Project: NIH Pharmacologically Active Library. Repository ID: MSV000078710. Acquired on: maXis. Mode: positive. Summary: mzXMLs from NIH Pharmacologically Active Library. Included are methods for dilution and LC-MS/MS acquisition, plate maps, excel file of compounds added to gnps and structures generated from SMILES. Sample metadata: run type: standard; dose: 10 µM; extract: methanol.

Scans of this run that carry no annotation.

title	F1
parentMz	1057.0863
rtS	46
          MZ    rel. int.
     120.985           26
     136.073           38
     139.050           45
     304.977           37
     313.196           35
     519.716           36
     586.773           29
     621.918           35
     642.964           32
     655.770           32
     755.344           32
     797.375           32
     827.050           25
     943.987          100
     944.977           24
     977.930           28
     995.918           28
    1036.989           26

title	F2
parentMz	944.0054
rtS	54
          MZ    rel. int.
     166.999           52
     221.004           40
     353.086           67
     369.205           57
     498.476          100
     533.706           60
     537.109           47
     589.287           35
     615.685           55
     650.861           42
     685.304           67
     700.639           37
     740.648           62
     746.705           40
     760.302           62
     775.763           42
     803.315           58
     840.590           87

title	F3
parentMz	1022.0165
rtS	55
          MZ    rel. int.
     100.998           33
     158.968           43
     325.943           39
     452.805           50
     551.770           33
     657.790           30
     677.983           40
     680.696           31
     724.616           28
     729.671           50
     822.752           37
     843.524           25
     882.886           26
     921.992           33
     943.985          100
     944.991           62
     946.868           23
     965.893           20

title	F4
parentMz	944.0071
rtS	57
          MZ    rel. int.
     370.311           27
     406.847           25
     531.795           25
     565.960           16
     610.019           19
     632.926           16
     691.184           20
     696.699           14
     703.313           23
     724.718           23
     734.189           24
     743.022           20
     765.101           15
     811.487           18
     824.671           23
     893.195           23
     922.016           19
     943.997          100

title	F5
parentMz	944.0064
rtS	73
          MZ    rel. int.
     137.011           80
     386.983           41
     451.489           63
     536.838           48
     545.956           61
     579.108           52
     603.763           52
     624.761           65
     624.875           87
     645.061           67
     682.551           22
     767.724          100
     770.097           52
     811.589           61
     901.966           67
     922.046           61

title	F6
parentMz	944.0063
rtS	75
          MZ    rel. int.
     183.100           38
     236.945            7
     457.228           21
     464.826           24
     507.999           28
     545.951           15
     546.202           27
     569.816           18
     663.940           20
     671.727           11
     706.716           27
     712.952           22
     720.641           25
     757.693           36
     872.627           14
     939.722           26
     941.059           19
     944.000          100

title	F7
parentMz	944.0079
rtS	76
          MZ    rel. int.
     150.961           35
     360.867           34
     390.471           56
     392.941           40
     424.493           32
     482.201           39
     522.155           27
     564.701           46
     603.856           25
     628.677           25
     631.845           29
     707.595           24
     734.044           30
     769.986           39
     820.641           33
     882.017           25
     941.114           27
     943.998          100

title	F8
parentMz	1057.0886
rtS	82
          MZ    rel. int.
     129.989           37
     136.032           30
     136.076           52
     140.108           39
     207.139           27
     492.778           25
     601.720           28
     609.955           23
     639.759           23
     840.544           36
     859.145           24
     918.007           29
     924.610           25
     943.980          100
     944.824           34
     944.999           29
    1038.951           41
    1052.918           24

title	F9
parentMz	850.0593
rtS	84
          MZ    rel. int.
     194.000           43
     289.916           40
     317.930           40
     328.983           38
     332.886           47
     410.988           39
     445.066           36
     452.944           52
     460.212           38
     469.105           66
     548.702           42
     640.851           43
     656.972           40
     683.024           48
     807.962          100
     808.000           62
     809.022           80
     809.985           37

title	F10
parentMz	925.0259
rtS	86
          MZ    rel. int.
     265.022            2
     321.926            7
     341.935            3
     431.976            2
     433.953            3
     453.959            3
     454.909            3
     454.947            2
     545.958            3
     565.957            3
     675.983            3
     677.973            7
     789.987           12
     790.987            3
     871.486            3
     911.704            2
     922.005          100
     923.009           34

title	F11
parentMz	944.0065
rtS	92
          MZ    rel. int.
     356.347           10
     395.996           98
     487.952           63
     499.730           67
     516.703           63
     523.639           61
     570.861           65
     631.894           57
     682.743           51
     694.725           47
     758.980           63
     790.013           80
     858.905           49
     863.964           84
     867.132          100
     922.003           55

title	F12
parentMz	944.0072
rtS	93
          MZ    rel. int.
     195.030           74
     378.863          100
     454.942           60
     500.754           64
     541.014           96
     628.088           81
     629.096           89
     640.101           70
     641.759           68
     656.739           79
     685.997           68
     698.975          100
     705.678           55
     721.800           53
     723.673           57
     769.956           64
     781.099           96
     783.643           89

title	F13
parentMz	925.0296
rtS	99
          MZ    rel. int.
     229.926            5
     238.959            6
     247.936            6
     250.915            4
     321.928            5
     339.937            4
     419.305            4
     545.950            5
     566.149            3
     567.021            3
     677.978           19
     678.990            5
     789.982           16
     790.979            7
     792.375            3
     811.651            3
     922.009          100
     923.007           58

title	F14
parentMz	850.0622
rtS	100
          MZ    rel. int.
     259.946           31
     268.800           33
     359.948           28
     405.903           24
     450.867           26
     475.147           30
     544.203           26
     563.963           27
     564.961           20
     614.727           20
     675.989           24
     804.596           25
     807.995          100
     808.129           28
     808.982           24
     809.019           59
     812.445           21
     818.617           20

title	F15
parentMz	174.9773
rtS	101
          MZ    rel. int.
     120.944           51
     135.925           46
     139.008           34
     140.962           30
     141.971           41
     156.967           42
     174.974          100

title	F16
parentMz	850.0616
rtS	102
          MZ    rel. int.
     158.963           30
     227.913           21
     250.302           22
     390.192           22
     400.254           24
     420.851           19
     471.959           24
     543.953           18
     572.760           20
     647.165           17
     675.984           21
     677.014           20
     693.985           28
     696.005           23
     700.412           18
     808.006          100
     808.993           20
     811.005           22

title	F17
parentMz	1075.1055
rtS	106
          MZ    rel. int.
     154.096          100
     157.087           52
     184.784           32
     490.832           33
     524.851           40
     736.769           29
     768.226            9
     768.662           12
     910.882           26
     922.020           42
     943.919           30
     963.908           24
     972.603           36
    1019.001            5
    1034.005           27

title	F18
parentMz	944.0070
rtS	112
          MZ    rel. int.
     299.341           37
     301.072           61
     303.921          100
     477.774           55
     502.099           61
     565.784           71
     709.538           41
     757.035           31
     784.763           55
     796.419           20
     811.294           61
     822.717           39
     823.893           18
     825.602           45
     891.416           41
     922.003           69
     927.396           41
     941.077           24

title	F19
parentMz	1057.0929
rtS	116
          MZ    rel. int.
     135.004           31
     136.073           56
     137.083           29
     164.976           36
     203.072           28
     246.916           31
     440.932           24
     510.807           30
     528.235           24
     616.298           22
     647.692           29
     777.571           26
     825.969           26
     923.008           24
     943.155           25
     943.999          100
     944.995           45
     990.900           25

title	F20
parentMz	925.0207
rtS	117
          MZ    rel. int.
     247.943            4
     321.929            8
     340.927            7
     431.937            4
     453.942            4
     545.954            4
     565.972            7
     566.941            4
     657.965            4
     675.976            4
     677.985           15
     678.976            6
     789.992           19
     790.063            4
     791.088            4
     792.057            4
     922.010          100
     923.018           39

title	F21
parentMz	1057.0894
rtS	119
          MZ    rel. int.
     115.096           19
     133.983           16
     136.076          100
     137.081           17
     139.053           16
     321.928           17
     363.025           16
     453.958           14
     504.471           14
     505.262           15
     668.826           17
     774.705           15
     893.968           12
     925.331           13
     939.857           14
     943.993           47
     975.952           17
    1021.957           13

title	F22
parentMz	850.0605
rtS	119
          MZ    rel. int.
     156.950           40
     164.959           38
     175.988           34
     311.030           34
     466.111           31
     534.829           23
     543.415           36
     567.770           21
     644.692           34
     675.963           64
     693.960           26
     696.003           25
     789.952           22
     807.880           26
     807.997          100
     808.961           24
     809.009           25
     809.125           26

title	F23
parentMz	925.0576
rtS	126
          MZ    rel. int.
     107.961            3
     250.914            5
     319.931            4
     321.930            6
     431.948            6
     433.932            3
     453.949            5
     454.021            3
     545.962            5
     565.951            5
     566.939            4
     594.997            4
     677.974           14
     678.974            3
     789.986           17
     790.990            6
     922.012          100
     923.012           48

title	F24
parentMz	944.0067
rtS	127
          MZ    rel. int.
     135.008           62
     172.034           56
     424.181           58
     424.972           87
     443.003           96
     526.763           65
     597.670           87
     598.780           55
     658.203           55
     669.176          100
     690.660           45
     708.913           65
     730.693           53
     795.240           45
     853.536           40
     854.932           44
     919.738           67
     923.001           53

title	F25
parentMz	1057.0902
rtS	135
          MZ    rel. int.
     136.000           19
     136.076           24
     139.904           11
     506.722           15
     601.765           11
     630.640           19
     679.679           13
     728.205           19
     762.780           16
     779.643           17
     790.002           16
     790.836           11
     882.609           15
     906.724           12
     916.893           16
     943.995          100
     944.995           15
     977.949           13

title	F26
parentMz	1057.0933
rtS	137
          MZ    rel. int.
     107.969           18
     115.104           15
     135.008           14
     136.074           64
     137.102           17
     139.022           14
     139.050           18
     464.852           13
     495.242           19
     529.686           19
     545.956           13
     590.820           13
     683.872           15
     796.729           22
     807.586           13
     824.711           13
     943.987          100
     944.035           28

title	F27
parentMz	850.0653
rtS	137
          MZ    rel. int.
     236.959           30
     291.906           25
     339.942           28
     353.288           37
     388.998           27
     431.937           30
     454.819           35
     461.995           38
     495.366           27
     504.703           29
     602.370           37
     625.577           33
     653.728           25
     655.971           35
     675.951           28
     676.959           25
     807.995          100
     809.119           41

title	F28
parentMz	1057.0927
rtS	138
          MZ    rel. int.
     133.974           20
     136.072           56
     138.047           19
     207.102           17
     301.148           18
     485.835           20
     520.346           18
     581.654           14
     635.657           16
     667.709           16
     677.055           14
     775.828           20
     786.386           14
     921.984           20
     943.997          100
     944.983           28
     945.991           14
    1054.112           14

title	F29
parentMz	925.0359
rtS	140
          MZ    rel. int.
     147.843            4
     177.992            6
     321.925            6
     453.953            5
     543.965            4
     545.962            8
     561.532            4
     565.963           10
     677.980           26
     678.985            5
     789.984           13
     791.012            6
     791.063            6
     791.983            4
     922.008          100
     922.139            5
     923.001           44
     923.009           24

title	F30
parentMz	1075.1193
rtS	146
          MZ    rel. int.
     154.058           45
     154.096          100
     157.087           30
     160.067           32
     242.139           11
     307.932           19
     348.197           13
     533.794           11
     675.974           25
     694.804           13
     696.704           25
     698.765           21
     733.715           14
     749.067           19
     761.714           30
     834.991           33
     879.932           21
     921.980           16

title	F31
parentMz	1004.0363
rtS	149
          MZ    rel. int.
     159.966           38
     201.052           57
     256.168            5
     278.240           37
     457.799           12
     620.733           37
     643.015           34
     666.934           22
     699.681           40
     851.010           29
     856.237           32
     921.980           20
     943.996          100
     944.574           19
     944.968           38
     945.026           23
     945.498           29
     945.779           19

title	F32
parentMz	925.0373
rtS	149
          MZ    rel. int.
     247.931            3
     267.178            3
     299.928            4
     321.934            6
     342.931            5
     362.930            3
     370.984            3
     453.947            5
     454.942            3
     543.960            3
     545.958            4
     565.968           10
     677.981           14
     678.967            5
     789.984           10
     790.997            7
     922.011          100
     923.008           35

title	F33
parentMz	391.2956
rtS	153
          MZ    rel. int.
     138.984           52
     149.027          100
     150.039           53
     186.993           62
     287.822           62
     317.834           37
     363.893           39
     368.200           13

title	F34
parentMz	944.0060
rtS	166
          MZ    rel. int.
     135.006           85
     185.063          100
     294.882           64
     350.947           81
     363.996           87
     368.972           85
     442.484           98
     507.488           74
     519.027           64
     541.663           79
     550.780           83
     674.665          100
     683.035           92
     740.366           89
     747.374           66
     817.696           77
     892.654           79
     931.863           89

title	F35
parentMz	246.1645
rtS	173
          MZ    rel. int.
      93.064           19
      94.090           14
      97.075           23
     104.050           35
     108.081           15
     109.071           24
     110.094           21
     111.060           14
     121.051           18
     125.109           24
     128.051           23
     132.045          100
     144.083           24
     159.092           40
     170.997           14
     187.090           26
     188.083           14
     202.096           21

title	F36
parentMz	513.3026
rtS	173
          MZ    rel. int.
     106.052           22
     175.081           18
     184.057           18
     226.260           15
     234.138           11
     245.954           13
     250.916           14
     268.140          100
     268.229           19
     268.275           13
     269.139           35
     324.802           20
     386.862           18
     392.835           21
     407.968           16
     456.293           12
     491.961           15
     495.092           16

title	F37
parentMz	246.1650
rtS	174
          MZ    rel. int.
      93.059           53
      94.068          100
      96.082           28
     104.050           61
     108.081           42
     118.067           37
     119.070           30
     125.107           62
     128.050           43
     130.066           40
     132.046           94
     132.084           39
     145.076           55
     146.060           57
     147.058           59
     159.094           85
     202.096           31
     203.102           43

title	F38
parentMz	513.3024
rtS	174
          MZ    rel. int.
     106.052           26
     175.041           12
     175.087           27
     177.093           11
     207.022           12
     209.078           10
     210.080           13
     223.958           10
     224.918           11
     268.080           11
     268.143          100
     268.833           12
     269.148           26
     269.705           10
     282.981           12
     335.878           13
     369.948           17
     387.296           15

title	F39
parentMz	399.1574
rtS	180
          MZ    rel. int.
      47.039           30
     110.072           88
     111.070           30
     122.073           97
     123.080           81
     124.086          100
     124.145           33
     137.083           43
     139.098           45
     163.098           36
     167.094           47
     191.134           39
     205.117           32
     219.116           47
     231.127           36
     253.113           91
     284.134           32
     329.167           30

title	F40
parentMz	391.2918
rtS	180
          MZ    rel. int.
      97.098           46
     102.091           45
     116.109           51
     121.031           56
     123.114           32
     124.121           46
     142.116           24
     145.044           40
     149.023          100
     168.048           66
     175.020           27
     202.109           60
     227.105           39
     241.897           24
     253.062           38
     271.164           62
     318.200           30
     389.253           50

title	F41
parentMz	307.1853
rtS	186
          MZ    rel. int.
     154.071           56
     168.079           67
     169.089           48
     180.082          100
     183.095           64
     194.092           47
     196.078           40
     204.079           70
     206.098           62
     207.103           40
     219.107           85
     220.115           60
     222.128           62
     223.086           40
     230.095           39
     233.115           58
     264.140           63
     279.187           54

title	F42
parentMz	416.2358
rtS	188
          MZ    rel. int.
      78.070           38
      99.049           61
     102.091           43
     105.126           35
     113.971           47
     115.038           41
     116.043           39
     121.097           34
     123.115           76
     145.051           43
     159.069          100
     176.088           55
     181.099           34
     194.028           44
     203.111           37
     216.122           83
     349.144           35
     412.781           38

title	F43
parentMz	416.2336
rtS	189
          MZ    rel. int.
     115.036           36
     123.118           52
     136.076           39
     145.051           89
     159.069           45
     175.866           44
     195.047           36
     202.104          100
     203.111           38
     216.128           93
     219.138           52
     246.138           43
     280.045           43
     284.187           45
     287.043           48
     310.858           44
     332.879           63
     371.231           51

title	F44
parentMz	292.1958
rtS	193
          MZ    rel. int.
      91.055           47
     102.087           33
     107.050           38
     117.036           34
     117.068           58
     132.055           44
     133.063           52
     134.069           39
     145.066           59
     147.084           44
     163.077           35
     173.095           73
     184.003           47
     187.086           33
     189.091           38
     201.092          100
     219.121           35
     219.946           35

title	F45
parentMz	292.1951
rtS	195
          MZ    rel. int.
     107.051           90
     115.056           59
     117.070           40
     131.054           35
     132.055           55
     145.063           55
     147.080           80
     148.087           37
     155.080           42
     159.087           38
     171.080           38
     173.098           36
     175.077           69
     183.081           57
     189.092           78
     201.091          100
     202.090           40
     236.128           61

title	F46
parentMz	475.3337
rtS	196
          MZ    rel. int.
      72.989           18
      99.871           26
     101.955           23
     102.089           26
     112.960           24
     133.013           31
     167.174           21
     200.079           22
     201.049           25
     204.948           27
     227.132           25
     275.102           22
     283.001           19
     318.832           27
     385.008           18
     427.475           17
     471.229           23
     475.335          100

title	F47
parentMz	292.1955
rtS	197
          MZ    rel. int.
      91.055           22
     107.049           40
     115.053           33
     117.071           59
     119.049           22
     132.059           27
     133.064           34
     145.065           98
     146.070           22
     147.081          100
     159.081           37
     160.055           24
     161.096           25
     163.076           27
     175.075           64
     189.092           78
     201.090           71
     236.129           82

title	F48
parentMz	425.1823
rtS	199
          MZ    rel. int.
      93.012           31
     119.084           33
     125.109           32
     137.094          100
     168.141           78
     169.138           38
     176.971           39
     236.128           41
     251.106           35
     256.043           34
     284.137           33
     309.859           39
     354.103           76
     356.088           40
     356.112           90
     357.107           59
     385.262           39
     420.214           51

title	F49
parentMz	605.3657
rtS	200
          MZ    rel. int.
     128.954           24
     129.047           22
     195.005           20
     236.131           23
     286.194           18
     306.324           19
     314.024           26
     314.171          100
     314.226           19
     315.175           40
     316.168           23
     321.985           17
     423.730           13
     434.159           16
     455.074           13
     486.310           19
     523.020           20
     582.533           13

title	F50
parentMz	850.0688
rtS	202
          MZ    rel. int.
     155.050           37
     236.838           26
     300.765           40
     328.968           28
     365.859           34
     406.866           36
     467.977           26
     543.976           28
     556.765           28
     608.805           27
     625.716           25
     629.870           26
     657.009           27
     750.974           30
     764.732           26
     808.000          100
     809.007           36
     809.047           43

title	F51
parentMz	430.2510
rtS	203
          MZ    rel. int.
      95.087           36
      99.044           36
     103.089           22
     115.039           54
     123.116           43
     146.062           29
     159.063           51
     160.064           22
     168.140           40
     169.146           33
     216.123          100
     217.129           22
     220.011           20
     298.210           20
     349.342           20
     356.105           28
     357.108           23
     358.089           28

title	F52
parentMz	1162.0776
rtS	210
          MZ    rel. int.
     124.079           13
     159.066           14
     181.052           16
     238.102           13
     239.095           27
     241.067          100
     242.071           16
     660.279           12
     806.365           18
     817.719            9
     945.326           10
     958.917            9
     969.838           12
    1002.865           11
    1059.135           13
    1065.810            9
    1114.567            9
    1156.489            9

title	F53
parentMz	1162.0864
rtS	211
          MZ    rel. int.
      66.008           45
     159.069           32
     181.048           39
     241.067          100
     241.102           44
     245.112           34
     385.254           44
     499.330           38
     704.232           40
     759.233           32
     807.954           36
     853.985           41
     874.068           37
     881.137           37
     885.651           45
     945.008           36
     985.570           41
    1115.118           35

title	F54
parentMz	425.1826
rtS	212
          MZ    rel. int.
      91.053           11
      93.091           10
     137.094           28
     138.102           13
     158.984           22
     160.980           11
     168.140          100
     169.147           12
     191.897           12
     202.021           11
     218.007           12
     220.001           16
     319.170           12
     337.945           11
     354.103           87
     355.102           19
     356.094           27
     358.108           15

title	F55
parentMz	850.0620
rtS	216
          MZ    rel. int.
     277.948           31
     339.916           31
     410.080           34
     421.758           31
     432.845           28
     442.015           27
     537.981           32
     552.022           31
     564.824           33
     573.032           30
     586.854           29
     692.937           29
     693.975           30
     697.061           35
     808.003          100
     808.190           33
     810.954           29
     847.470           27

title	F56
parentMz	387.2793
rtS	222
          MZ    rel. int.
     121.964           33
     141.071           42
     144.096           33
     149.030           40
     178.117           56
     187.979           31
     194.913           30
     196.121           43
     196.143           36
     202.111           25
     205.130          100
     205.196           27
     207.139           26
     266.050           30
     300.220           27
     315.196           34
     328.106           27
     385.348           26

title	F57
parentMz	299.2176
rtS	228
          MZ    rel. int.
     109.938           20
     119.088           20
     129.155           23
     145.054           27
     181.069           24
     182.098           29
     183.104           26
     184.104           20
     185.118          100
     195.027           21
     196.113           28
     198.131           73
     199.123           21
     210.130           22
     212.144           43
     213.169           20
     226.158           21
     255.197           23

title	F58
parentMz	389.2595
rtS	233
          MZ    rel. int.
     112.117           20
     149.027          100
     150.033           70
     194.930           41
     208.991           61
     234.251           64
     251.036           47
     254.129           50
     289.154           56
     311.838           43
     313.213           39
     319.077           47
     330.229           49
     387.217           57

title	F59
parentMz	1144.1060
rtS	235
          MZ    rel. int.
      99.099           38
     161.055           18
     205.124           18
     207.099           26
     223.092          100
     412.894           22
     513.762           26
     607.691           20
     738.547           21
     765.310           33
     854.676           16
     887.588           19
     892.766           19
     893.123           22
     896.927           25
     899.683           28
     944.004           30
    1014.938           17

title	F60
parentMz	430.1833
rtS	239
          MZ    rel. int.
     109.103           10
     118.943           10
     133.834           10
     137.097           41
     138.099           15
     150.131           16
     160.974           19
     162.971           14
     168.139          100
     169.141           17
     170.143           13
     200.119           10
     221.004           13
     325.054           10
     356.100           86
     357.100           32
     358.099           39
     359.099           12
